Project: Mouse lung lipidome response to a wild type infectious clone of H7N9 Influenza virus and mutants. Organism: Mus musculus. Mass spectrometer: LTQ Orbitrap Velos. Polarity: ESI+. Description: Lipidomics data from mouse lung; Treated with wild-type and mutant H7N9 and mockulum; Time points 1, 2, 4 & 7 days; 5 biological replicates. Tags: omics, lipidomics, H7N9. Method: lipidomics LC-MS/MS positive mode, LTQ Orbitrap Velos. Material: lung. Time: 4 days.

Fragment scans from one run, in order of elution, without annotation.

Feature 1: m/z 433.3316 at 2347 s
'289.161': 100
'275.157': 99
'141.068': 74
'127.076': 67
'85.114': 34
'307.178': 27
'293.165': 22
'148.983': 10
'320.904': 3
'322.926': 3

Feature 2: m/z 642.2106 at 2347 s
'355.070': 100
'237.080': 44
'285.010': 28
'299.062': 22
'359.029': 20
'281.051': 16
'223.064': 14
'341.019': 10
'149.045': 7
'429.090': 5

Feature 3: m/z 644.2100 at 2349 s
'595.107': 100
'373.107': 34
'357.123': 22
'447.128': 21
'609.109': 18
'371.099': 15
'372.132': 12
'355.072': 11
'356.083': 10
'445.128': 7

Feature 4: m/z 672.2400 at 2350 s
'595.076': 100
'357.041': 51
'373.132': 49
'355.016': 33
'447.092': 32
'371.062': 27
'609.159': 22
'356.042': 20
'372.058': 19
'579.175': 11

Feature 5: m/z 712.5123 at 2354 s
'694.549': 100
'614.489': 54
'576.518': 44
'667.494': 40
'393.271': 37
'540.577': 34
'695.450': 30
'456.360': 25
'624.604': 24
'654.491': 21

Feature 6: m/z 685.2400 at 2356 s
'430.071': 100
'429.080': 64
'667.521': 27
'356.126': 17
'549.518': 17
'355.173': 15
'342.053': 14
'393.322': 12
'449.353': 12
'341.099': 10

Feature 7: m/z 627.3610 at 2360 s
'341.331': 100
'609.516': 23
'195.053': 22
'610.475': 7
'564.471': 6
'567.551': 5
'569.151': 5
'269.261': 5
'582.537': 5
'339.406': 4

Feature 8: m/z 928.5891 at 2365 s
'286.991': 100
'287.994': 15
'305.002': 4
'766.442': 2
'268.980': 2
'672.260': 2
'374.216': 2
'437.200': 2
'509.206': 1
'373.212': 1

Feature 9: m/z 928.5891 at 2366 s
'623.570': 100
'286.956': 29
'287.891': 5
'883.667': 4
'664.582': 4
'910.699': 2
'313.289': 2
'672.311': 1
'624.353': 1
'686.724': 1

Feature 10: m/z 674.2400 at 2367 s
'597.123': 100
'357.096': 43
'373.172': 36
'656.557': 23
'657.585': 21
'359.131': 21
'611.262': 19
'449.123': 18
'448.233': 17
'374.177': 16

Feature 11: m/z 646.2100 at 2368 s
'597.192': 100
'373.203': 29
'611.296': 19
'357.153': 17
'596.566': 16
'374.094': 14
'359.073': 14
'375.118': 13
'449.219': 13
'627.662': 12

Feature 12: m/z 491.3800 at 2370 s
'446.350': 100
'473.387': 22
'445.546': 15
'435.341': 4
'474.378': 4
'455.464': 4
'403.015': 3
'431.382': 3
'401.848': 3
'297.287': 2

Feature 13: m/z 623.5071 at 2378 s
'313.214': 100
'623.503': 35
'567.346': 29
'367.206': 23
'239.113': 18
'293.163': 12
'199.075': 11
'171.012': 11
'157.031': 10
'185.038': 10

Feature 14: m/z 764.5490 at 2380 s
'184.073': 100
'185.077': 13
'607.055': 5
'95.085': 5
'623.505': 4
'97.065': 4
'386.334': 4
'646.199': 4
'512.375': 4
'189.157': 4

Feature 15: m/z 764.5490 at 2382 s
'579.568': 100
'623.567': 91
'746.550': 43
'547.474': 41
'401.240': 39
'184.018': 13
'701.547': 13
'705.250': 9
'509.212': 8
'747.480': 8

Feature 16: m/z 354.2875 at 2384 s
'103.069': 100
'175.053': 75
'337.191': 35
'336.338': 9
'266.983': 7
'309.152': 4
'318.271': 2
'296.178': 1
'163.118': 1

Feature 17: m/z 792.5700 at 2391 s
'607.557': 100
'337.233': 69
'711.547': 66
'729.427': 21
'606.614': 20
'775.492': 16
'481.217': 14
'605.580': 14
'774.696': 13
'437.162': 13

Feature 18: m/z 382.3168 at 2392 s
'103.138': 100
'175.014': 49
'364.233': 35
'337.162': 29
'365.258': 14
'322.333': 4
'340.110': 3
'337.999': 3
'100.111': 3
'350.195': 2

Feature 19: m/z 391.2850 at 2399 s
'149.016': 100
'279.153': 97
'113.079': 34
'166.995': 23
'261.072': 21
'373.310': 8
'279.999': 3
'346.218': 2
'260.040': 2
'233.148': 1

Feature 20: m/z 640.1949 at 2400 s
'280.988': 100
'297.012': 96
'594.949': 78
'355.027': 34
'298.931': 32
'373.077': 21
'371.139': 12
'622.341': 12
'455.458': 7
'621.626': 7

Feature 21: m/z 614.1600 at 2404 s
'596.964': 100
'299.032': 20
'297.062': 20
'357.135': 16
'283.079': 14
'359.095': 13
'355.146': 10
'281.101': 10
'282.023': 9
'358.158': 7

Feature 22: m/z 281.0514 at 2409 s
'221.106': 100
'263.162': 76
'245.184': 13
'253.136': 10
'207.144': 7
'264.021': 6
'281.053': 6
'239.296': 6
'235.181': 6
'123.110': 5

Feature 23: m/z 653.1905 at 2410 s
'635.497': 100
'447.256': 55
'589.420': 44
'595.502': 37
'597.609': 31
'636.545': 26
'341.413': 24
'592.874': 24
'634.650': 21
'283.185': 21

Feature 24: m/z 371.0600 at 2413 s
'328.976': 100
'355.053': 34
'259.169': 26
'353.107': 24
'194.992': 23
'310.996': 11
'295.018': 11
'128.999': 10
'241.078': 9
'147.062': 5

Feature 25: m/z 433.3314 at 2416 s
'275.062': 100
'289.039': 96
'141.039': 52
'127.035': 41
'85.093': 21
'293.089': 16
'307.135': 15
'148.938': 14
'99.077': 10
'322.940': 4

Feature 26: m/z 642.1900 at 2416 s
'596.892': 100
'297.018': 49
'298.943': 45
'282.960': 40
'281.010': 40
'357.068': 32
'355.058': 24
'298.101': 21
'282.008': 18
'301.010': 17

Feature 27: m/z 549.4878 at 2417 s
'549.494': 100
'237.145': 33
'239.155': 22
'531.437': 8
'219.114': 7
'265.189': 6
'293.259': 6
'475.458': 5
'135.045': 5
'148.986': 3

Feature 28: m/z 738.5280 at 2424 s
'738.533': 100
'597.628': 72
'720.513': 67
'675.583': 64
'375.286': 50
'693.615': 34
'602.641': 30
'721.537': 28
'657.533': 28
'639.380': 21

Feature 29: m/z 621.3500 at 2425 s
'415.189': 100
'565.313': 31
'225.028': 18
'239.032': 16
'337.183': 14
'229.054': 11
'416.153': 8
'509.317': 6
'351.213': 5
'161.037': 5

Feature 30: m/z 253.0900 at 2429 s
'235.112': 100
'211.085': 70
'195.026': 46
'193.073': 21
'207.205': 18
'217.213': 17
'168.968': 9
'197.187': 8
'179.204': 6
'153.090': 5

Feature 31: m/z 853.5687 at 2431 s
'623.666': 100
'835.561': 43
'525.224': 42
'387.250': 36
'668.624': 34
'699.379': 33
'681.516': 31
'766.664': 31
'795.662': 29
'793.572': 20

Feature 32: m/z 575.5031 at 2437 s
'319.281': 100
'263.246': 73
'239.192': 52
'501.468': 45
'557.463': 37
'163.126': 15
'149.126': 14
'245.221': 13
'237.237': 12
'221.181': 11

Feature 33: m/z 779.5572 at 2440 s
'761.570': 100
'625.496': 27
'525.265': 26
'387.376': 19
'762.553': 16
'361.332': 14
'231.032': 13
'313.280': 13
'339.336': 13
'523.867': 11

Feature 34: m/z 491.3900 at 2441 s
'446.367': 100
'445.379': 13
'473.434': 13
'474.362': 5
'403.127': 4
'447.239': 3
'449.255': 2
'392.413': 2
'307.245': 2
'308.257': 2

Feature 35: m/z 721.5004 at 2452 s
'183.935': 100
'703.606': 94
'578.879': 47
'622.426': 43
'661.467': 33
'675.709': 31
'647.471': 30
'185.064': 27
'623.536': 24
'685.356': 20

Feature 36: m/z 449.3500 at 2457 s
'141.126': 100
'309.185': 97
'308.254': 96
'290.161': 72
'142.110': 66
'291.140': 63
'313.239': 51
'85.088': 46
'431.318': 42
'99.080': 28

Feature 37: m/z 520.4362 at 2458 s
'475.264': 100
'502.364': 81
'503.383': 79
'504.255': 32
'457.244': 30
'430.131': 17
'447.396': 15
'512.054': 15
'460.345': 14
'485.393': 13

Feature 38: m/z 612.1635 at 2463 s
'355.070': 100
'299.062': 88
'281.051': 69
'223.064': 44
'285.010': 22
'225.043': 18
'357.068': 18
'297.081': 6
'149.045': 6
'221.086': 6

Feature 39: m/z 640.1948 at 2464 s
'594.982': 100
'281.052': 98
'297.054': 87
'355.156': 64
'299.018': 39
'622.613': 32
'577.531': 25
'621.705': 24
'371.173': 23
'373.067': 17

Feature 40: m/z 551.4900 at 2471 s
'238.215': 100
'237.193': 85
'239.210': 75
'240.228': 48
'220.165': 23
'241.218': 22
'219.176': 21
'135.101': 21
'533.493': 18
'314.236': 16

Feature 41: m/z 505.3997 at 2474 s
'487.422': 100
'460.324': 65
'283.066': 34
'281.166': 28
'459.491': 27
'442.158': 27
'347.284': 21
'417.302': 19
'497.001': 17
'282.129': 17

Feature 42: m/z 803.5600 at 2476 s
'184.073': 100
'219.175': 15
'220.178': 10
'185.077': 9
'125.000': 7
'221.181': 4
'142.925': 2
'218.083': 2
'492.940': 2
'148.891': 2

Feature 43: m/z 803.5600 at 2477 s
'219.133': 100
'220.138': 78
'786.587': 57
'785.842': 36
'221.110': 20
'730.463': 13
'203.124': 7
'184.001': 7
'618.560': 6
'729.429': 6

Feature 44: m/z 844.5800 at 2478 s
'649.633': 100
'659.587': 78
'826.508': 24
'625.560': 20
'627.565': 16
'339.297': 12
'626.661': 12
'672.582': 10
'624.707': 9
'788.517': 9

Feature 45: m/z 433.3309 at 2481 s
'275.060': 100
'289.048': 87
'141.033': 47
'148.933': 44
'127.062': 34
'85.097': 18
'293.100': 17
'307.129': 14
'320.840': 12
'99.076': 11

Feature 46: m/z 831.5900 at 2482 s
'219.174': 100
'220.178': 69
'184.073': 17
'221.181': 15
'207.998': 2
'816.061': 1
'283.021': 1
'286.173': 1
'125.001': 1
'594.812': 1

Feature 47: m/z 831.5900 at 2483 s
'219.102': 100
'220.088': 68
'221.104': 18
'813.772': 9
'646.596': 8
'203.159': 6
'786.130': 5
'812.848': 5
'204.160': 4
'447.313': 4

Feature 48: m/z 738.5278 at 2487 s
'566.609': 100
'720.706': 53
'602.685': 37
'675.643': 30
'597.724': 19
'721.585': 19
'657.819': 18
'565.672': 17
'456.364': 16
'551.737': 13

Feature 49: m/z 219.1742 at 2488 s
'203.129': 100
'201.143': 69
'175.161': 39
'149.175': 26
'163.126': 23
'178.018': 21
'177.098': 18
'161.162': 14
'145.105': 11
'107.039': 9

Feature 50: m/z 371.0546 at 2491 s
'329.029': 100
'355.091': 33
'259.186': 31
'353.088': 24
'195.049': 23
'295.016': 12
'310.967': 10
'241.162': 10
'129.036': 9
'147.078': 7

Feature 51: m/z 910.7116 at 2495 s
'650.613': 100
'649.642': 67
'892.604': 67
'648.582': 40
'765.514': 30
'725.606': 28
'283.069': 24
'748.547': 20
'431.055': 17
'874.548': 16

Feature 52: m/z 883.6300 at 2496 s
'623.532': 100
'283.017': 27
'622.547': 21
'621.639': 13
'865.598': 12
'601.587': 10
'698.544': 8
'577.687': 7
'823.499': 6
'284.059': 6

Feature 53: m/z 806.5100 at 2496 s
'806.508': 100
'370.174': 25
'588.341': 18
'184.073': 9
'152.007': 7
'219.174': 5
'241.156': 5

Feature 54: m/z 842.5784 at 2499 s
'657.692': 100
'625.663': 50
'824.689': 19
'671.722': 17
'655.751': 10
'387.318': 9
'624.696': 8
'623.758': 6
'656.652': 6
'787.638': 5

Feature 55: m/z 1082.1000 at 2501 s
'1065.122': 100
'601.124': 43
'1063.858': 10
'573.066': 9
'1062.953': 4
'1065.969': 4
'960.297': 2
'927.054': 1
'882.622': 1
'920.590': 1

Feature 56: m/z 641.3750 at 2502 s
'195.019': 100
'625.541': 23
'624.659': 20
'196.081': 17
'579.477': 15
'283.179': 12
'597.111': 11
'355.319': 10
'623.716': 9
'445.236': 9

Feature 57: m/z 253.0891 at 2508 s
'235.115': 100
'194.977': 84
'210.974': 75
'217.070': 15
'207.220': 15
'193.009': 11
'151.094': 8
'169.020': 7
'195.909': 6
'225.017': 6

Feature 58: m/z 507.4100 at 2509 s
'462.338': 100
'489.399': 89
'447.368': 20
'448.432': 18
'155.061': 14
'461.542': 13
'444.382': 13
'490.325': 13
'463.222': 10
'471.556': 9

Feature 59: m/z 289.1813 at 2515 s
'271.233': 100
'227.181': 19
'243.157': 15
'272.262': 14
'229.180': 14
'247.252': 12
'228.285': 9
'151.189': 9
'231.120': 7
'253.221': 7

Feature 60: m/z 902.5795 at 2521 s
'287.084': 100
'456.413': 72
'884.770': 60
'470.442': 58
'469.375': 53
'844.775': 51
'817.591': 48
'842.606': 41
'455.482': 39
'800.576': 38

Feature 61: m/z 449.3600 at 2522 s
'291.148': 100
'141.084': 98
'290.174': 86
'142.104': 82
'309.263': 49
'308.235': 47
'289.139': 47
'313.304': 38
'85.117': 35
'99.100': 26

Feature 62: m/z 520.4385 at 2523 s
'475.322': 100
'502.419': 84
'503.505': 48
'447.480': 24
'457.204': 19
'460.395': 16
'439.351': 11
'155.148': 10
'501.546': 8
'419.315': 8

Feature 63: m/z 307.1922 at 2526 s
'148.978': 100
'166.983': 37
'141.083': 26
'289.104': 25
'85.117': 22
'99.068': 10
'247.171': 2
'290.053': 1
'251.080': 1
'169.070': 1

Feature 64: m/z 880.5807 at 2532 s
'575.541': 100
'793.597': 23
'862.552': 11
'623.561': 10
'695.524': 10
'779.617': 7
'258.060': 6
'820.491': 5
'822.448': 4
'835.542': 4

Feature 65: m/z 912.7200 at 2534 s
'649.559': 100
'894.771': 25
'652.815': 13
'849.570': 12
'895.805': 12
'599.500': 7
'825.574': 7
'727.648': 6
'793.507': 5
'792.622': 5

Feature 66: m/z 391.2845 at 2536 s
'148.953': 100
'279.136': 90
'113.066': 32
'261.130': 17
'167.034': 17
'373.376': 6
'279.946': 3
'374.305': 3
'346.336': 1
'123.085': 1

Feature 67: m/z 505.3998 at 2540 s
'460.476': 100
'487.462': 64
'281.133': 35
'489.285': 32
'417.311': 19
'332.079': 19
'445.401': 16
'365.175': 16
'416.337': 15
'284.155': 15

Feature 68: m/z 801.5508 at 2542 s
'219.093': 100
'784.579': 40
'783.747': 20
'629.483': 16
'728.227': 13
'183.979': 11
'203.088': 8
'647.549': 6
'560.333': 5
'616.599': 4

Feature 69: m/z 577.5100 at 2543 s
'320.269': 100
'264.183': 73
'263.160': 50
'319.258': 48
'239.186': 42
'321.217': 41
'240.185': 39
'265.191': 36
'503.491': 32
'246.181': 19

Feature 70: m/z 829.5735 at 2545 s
'219.042': 100
'811.629': 80
'644.612': 50
'599.558': 42
'525.260': 39
'769.506': 31
'810.791': 25
'771.628': 18
'363.280': 17
'184.055': 14

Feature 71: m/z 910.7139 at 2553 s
'650.609': 100
'892.760': 96
'791.662': 64
'725.695': 53
'829.725': 49
'847.719': 47
'648.588': 40
'850.570': 39
'738.688': 38
'624.538': 36

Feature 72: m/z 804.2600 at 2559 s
'503.133': 100
'741.158': 72
'429.117': 62
'371.105': 54
'445.148': 48
'281.054': 45
'355.077': 43
'519.181': 21
'523.256': 20
'297.041': 16

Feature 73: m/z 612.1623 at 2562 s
'355.070': 100
'285.010': 97
'299.062': 94
'281.051': 67
'223.064': 63
'357.067': 62
'221.084': 49
'225.043': 47
'149.045': 44
'287.008': 42

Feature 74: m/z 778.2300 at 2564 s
'743.129': 100
'505.106': 23
'606.613': 22
'431.123': 13
'447.119': 11
'183.994': 10
'760.722': 10
'429.104': 9
'373.058': 9
'504.149': 9

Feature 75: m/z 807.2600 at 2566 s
'744.200': 100
'505.072': 55
'506.162': 52
'430.091': 38
'431.092': 37
'446.173': 37
'448.111': 31
'373.075': 29
'447.158': 26
'504.182': 25

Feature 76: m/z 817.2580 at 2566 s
'600.531': 100
'601.524': 57
'599.504': 21
'633.629': 7
'602.401': 4
'645.493': 3
'184.053': 3
'799.685': 3
'737.653': 2
'632.701': 2

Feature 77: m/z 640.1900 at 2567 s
'355.070': 100
'299.062': 44
'281.051': 40
'223.064': 39
'297.083': 15
'515.453': 5
'100.112': 5
'285.011': 5
'225.045': 5
'318.023': 5

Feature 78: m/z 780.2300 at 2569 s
'745.203': 100
'507.175': 22
'744.554': 21
'506.207': 16
'505.165': 16
'373.102': 13
'431.145': 11
'283.076': 9
'447.083': 8
'357.102': 8

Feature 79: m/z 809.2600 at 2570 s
'746.279': 100
'624.554': 74
'623.530': 74
'184.019': 62
'507.160': 53
'506.080': 50
'637.580': 43
'508.131': 41
'505.151': 31
'283.043': 31

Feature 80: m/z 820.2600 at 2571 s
'647.590': 100
'648.544': 46
'625.658': 16
'194.979': 14
'602.636': 11
'802.515': 6
'626.661': 6
'184.037': 6
'600.630': 5
'599.574': 5

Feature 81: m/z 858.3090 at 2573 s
'673.504': 100
'840.597': 30
'839.847': 17
'771.503': 15
'283.069': 11
'770.555': 8
'597.628': 8
'599.586': 8
'602.238': 7
'686.685': 7

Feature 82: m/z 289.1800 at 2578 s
'271.181': 100
'272.191': 34
'106.095': 31
'244.054': 13
'227.235': 11
'229.218': 11
'217.255': 8
'163.026': 8
'245.285': 8
'273.235': 7

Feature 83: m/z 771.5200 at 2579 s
'599.525': 100
'194.910': 22
'577.544': 18
'597.510': 11
'598.580': 11
'600.504': 9
'753.566': 7
'617.538': 5
'576.661': 5
'196.997': 5

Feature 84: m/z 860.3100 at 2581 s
'802.618': 100
'675.570': 72
'842.680': 32
'653.648': 21
'824.518': 13
'600.674': 12
'772.705': 12
'773.613': 11
'657.568': 10
'599.617': 10

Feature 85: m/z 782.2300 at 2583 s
'782.225': 100
'747.128': 6
'183.993': 6
'564.428': 1
'763.649': 1
'764.651': 1
'641.608': 1
'433.184': 1
'507.236': 1
'449.255': 1

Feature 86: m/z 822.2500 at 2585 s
'804.550': 100
'575.542': 97
'803.561': 65
'649.633': 56
'184.064': 34
'637.659': 27
'650.547': 27
'623.594': 17
'576.514': 14
'805.165': 13

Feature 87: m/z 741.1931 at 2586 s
'723.453': 100
'184.040': 59
'681.504': 55
'696.526': 50
'569.496': 46
'568.425': 38
'722.434': 29
'600.616': 28
'643.306': 27
'642.535': 25

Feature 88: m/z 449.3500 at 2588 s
'291.134': 100
'290.159': 92
'141.097': 62
'142.062': 53
'289.152': 43
'143.092': 18
'309.220': 17
'308.202': 16
'99.091': 16
'100.070': 11

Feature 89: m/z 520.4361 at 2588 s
'475.279': 100
'502.454': 91
'504.150': 61
'503.385': 59
'282.091': 40
'457.356': 33
'501.528': 26
'447.402': 22
'439.298': 15
'363.382': 14

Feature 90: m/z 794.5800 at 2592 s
'577.522': 100
'576.614': 33
'575.573': 18
'622.543': 6
'578.154': 4
'776.585': 2
'550.559': 2
'749.583': 1
'339.261': 1

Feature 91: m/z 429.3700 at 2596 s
'165.020': 100
'340.998': 73
'411.340': 32
'401.316': 25
'205.032': 20
'163.044': 20
'219.066': 11
'175.022': 8
'318.875': 7
'191.047': 7

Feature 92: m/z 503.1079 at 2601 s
'149.045': 100
'299.062': 77
'281.051': 59
'344.976': 44
'415.037': 31
'167.056': 20
'359.029': 19
'221.084': 17
'341.018': 11
'326.965': 10

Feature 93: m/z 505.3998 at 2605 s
'460.166': 100
'283.066': 64
'280.977': 57
'417.052': 45
'487.556': 35
'282.061': 20
'488.332': 18
'343.141': 17
'489.165': 17
'497.026': 15

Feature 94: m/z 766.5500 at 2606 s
'184.073': 100
'549.488': 27
'625.517': 11
'100.112': 8
'139.128': 4
'199.962': 4
'201.177': 4
'431.979': 4
'593.236': 4
'175.039': 3

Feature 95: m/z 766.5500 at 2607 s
'549.531': 100
'625.548': 65
'437.226': 34
'749.595': 27
'748.563': 25
'766.551': 15
'184.107': 14
'703.692': 9
'581.603': 8
'708.658': 7

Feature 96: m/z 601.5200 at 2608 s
'601.525': 100
'265.199': 37
'314.258': 30
'319.240': 27
'263.197': 23
'315.250': 19
'313.255': 19
'527.503': 15
'345.284': 14
'321.312': 11

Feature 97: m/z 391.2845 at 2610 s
'148.962': 100
'279.120': 89
'113.065': 31
'166.964': 22
'261.106': 20
'71.091': 10
'373.224': 7
'346.254': 2
'141.177': 1
'374.203': 1

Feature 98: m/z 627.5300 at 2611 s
'341.251': 100
'340.266': 50
'339.221': 22
'314.256': 9
'609.381': 8
'269.197': 7
'342.293': 7
'370.307': 6
'315.297': 6
'610.277': 6

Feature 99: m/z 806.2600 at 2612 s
'505.101': 100
'743.175': 86
'504.108': 53
'281.009': 49
'371.082': 38
'373.156': 38
'355.036': 32
'503.105': 31
'431.083': 31
'429.035': 30

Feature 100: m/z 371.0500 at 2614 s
'328.935': 100
'355.016': 94
'259.133': 29
'353.039': 22
'194.963': 21
'241.181': 10
'295.017': 9
'128.938': 9
'146.983': 8
'310.958': 8

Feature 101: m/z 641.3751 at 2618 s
'195.049': 100
'624.459': 37
'579.485': 31
'625.575': 24
'195.965': 17
'597.526': 14
'355.154': 12
'341.354': 12
'457.465': 10
'561.456': 8

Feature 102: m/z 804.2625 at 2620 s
'503.120': 100
'371.118': 63
'741.147': 63
'429.117': 60
'445.133': 47
'281.040': 44
'355.094': 37
'519.181': 22
'341.059': 13
'297.080': 12

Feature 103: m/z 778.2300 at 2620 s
'743.081': 100
'505.052': 30
'184.063': 20
'431.048': 18
'447.061': 17
'429.056': 14
'504.085': 14
'373.097': 12
'503.071': 11
'371.010': 10

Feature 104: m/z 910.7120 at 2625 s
'791.554': 100
'650.498': 63
'892.713': 55
'852.609': 37
'649.552': 36
'893.661': 35
'823.628': 34
'725.715': 29
'792.639': 27
'816.531': 20

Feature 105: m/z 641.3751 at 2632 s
'194.931': 100
'623.451': 16
'578.570': 9
'341.307': 7
'624.377': 7
'517.503': 7
'596.570': 6
'469.420': 5
'610.975': 4
'622.608': 4

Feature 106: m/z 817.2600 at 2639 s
'632.595': 100
'631.592': 91
'599.557': 83
'198.882': 69
'600.629': 68
'183.983': 54
'645.547': 47
'799.670': 38
'624.636': 29
'535.332': 20

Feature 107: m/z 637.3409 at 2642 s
'431.164': 100
'375.092': 36
'353.156': 22
'581.334': 16
'297.070': 15
'367.172': 10
'432.249': 8
'285.120': 7
'229.098': 6
'311.108': 4

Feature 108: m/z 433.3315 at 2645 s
'275.022': 100
'289.115': 98
'141.063': 59
'127.043': 50
'320.890': 46
'322.935': 28
'85.106': 27
'293.113': 23
'307.211': 22
'148.948': 20

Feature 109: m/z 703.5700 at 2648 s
'184.046': 100
'185.019': 27
'685.584': 16
'186.010': 10
'645.359': 2
'686.621': 1

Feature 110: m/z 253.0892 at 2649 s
'211.040': 100
'235.204': 74
'195.062': 74
'217.241': 23
'193.148': 19
'175.195': 11
'161.177': 9
'151.170': 8
'236.123': 7
'169.010': 7

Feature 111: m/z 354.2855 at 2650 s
'103.017': 100
'175.017': 73
'337.198': 37
'336.276': 9
'266.963': 4
'309.122': 3
'318.305': 1

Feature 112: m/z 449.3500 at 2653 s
'291.128': 100
'290.140': 89
'141.029': 58
'142.053': 55
'289.150': 36
'85.117': 21
'309.214': 21
'308.164': 19
'99.077': 16
'143.096': 12

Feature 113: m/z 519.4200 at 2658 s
'501.419': 100
'502.376': 46
'500.490': 42
'519.415': 40
'474.434': 38
'503.186': 32
'457.407': 25
'459.365': 20
'461.357': 15
'429.191': 15

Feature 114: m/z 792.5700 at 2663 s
'575.541': 100
'607.588': 29
'437.198': 11
'651.572': 8
'606.700': 5
'605.700': 3
'774.515': 2
'729.391': 2
'576.489': 2
'775.594': 2

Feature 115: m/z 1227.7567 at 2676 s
'1209.770': 100
'913.853': 18
'914.774': 14
'777.968': 8
'836.681': 6
'337.951': 5
'1191.797': 5
'1181.745': 5
'987.743': 5
'984.879': 5

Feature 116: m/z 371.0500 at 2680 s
'328.936': 100
'259.119': 37
'194.959': 26
'353.076': 24
'355.043': 24
'128.925': 12
'294.974': 11
'241.049': 11
'310.997': 9
'146.975': 9

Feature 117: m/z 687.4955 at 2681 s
'375.234': 100
'393.251': 100
'551.537': 89
'449.313': 34
'154.964': 32
'210.995': 22
'431.222': 18
'552.601': 13
'432.199': 12
'295.237': 12

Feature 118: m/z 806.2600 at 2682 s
'183.981': 100
'788.623': 77
'621.569': 66
'719.536': 28
'385.301': 27
'701.589': 26
'742.941': 25
'665.575': 24
'787.655': 24
'724.512': 21
